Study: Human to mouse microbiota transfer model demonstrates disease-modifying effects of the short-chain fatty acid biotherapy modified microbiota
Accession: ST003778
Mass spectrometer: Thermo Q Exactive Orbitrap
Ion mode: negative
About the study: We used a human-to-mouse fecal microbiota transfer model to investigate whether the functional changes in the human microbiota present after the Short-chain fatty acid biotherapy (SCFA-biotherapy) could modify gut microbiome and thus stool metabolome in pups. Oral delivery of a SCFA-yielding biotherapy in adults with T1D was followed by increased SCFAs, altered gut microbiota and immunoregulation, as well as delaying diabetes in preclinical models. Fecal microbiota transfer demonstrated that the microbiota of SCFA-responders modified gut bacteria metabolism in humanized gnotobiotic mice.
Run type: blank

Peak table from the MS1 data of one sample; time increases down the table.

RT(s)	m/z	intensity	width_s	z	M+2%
224	209.1548	4.7e4	13	-	-
224	122.0723	3.4e4	37	-	-
225	125.0971	4.6e4	64	-	-
226	303.1967	7.4e4	19	-	-
226	306.8969	3.9e4	19	-	-
227	99.0814	1.1e5	25	-	-
227	169.1233	8.4e4	15	-	-
227	205.1233	4.8e4	15	-	-
227	206.1632	4.0e4	35	-	-
228	253.1444	8.1e4	15	-	-
228	317.2123	4.5e4	19	-	-
228	157.1490	4.4e4	10	-	-
228	335.8998	3.3e4	31	-	-
228	157.1098	1.4e5	9	-	-
229	220.9362	6.6e4	26	-	-
229	213.1496	5.0e4	21	-	-
229	223.1335	4.3e4	71	-	-
229	188.9480	3.4e4	26	-	-
230	320.8966	3.3e4	17	-	-
231	270.2073	7.9e4	13	-	-
231	183.1390	4.3e4	31	-	-
231	397.2256	4.0e4	14	-	-
231	111.0087	3.4e4	81	-	-
231	227.1845	3.4e4	59	-	-
231	160.9694	3.3e4	52	-	-
232	162.9824	5.7e4	8	-	-
232	206.9113	4.2e4	51	-	-
232	319.1917	3.5e4	16	-	-
233	155.1076	1.1e5	16	-	-
233	295.1817	3.5e4	29	-	-
233	248.9732	3.2e4	37	-	-
236	335.2227	9.7e4	36	1	-
236	135.9709	4.0e4	101	-	-
236	110.0359	3.8e4	22	-	-
236	158.0822	3.8e4	32	-	-
237	257.1545	5.9e4	15	-	-
237	122.0360	4.1e4	13	-	-
237	97.0406	3.9e4	45	-	-
238	256.1919	3.6e4	10	-	-
238	426.8599	3.3e4	17	-	-
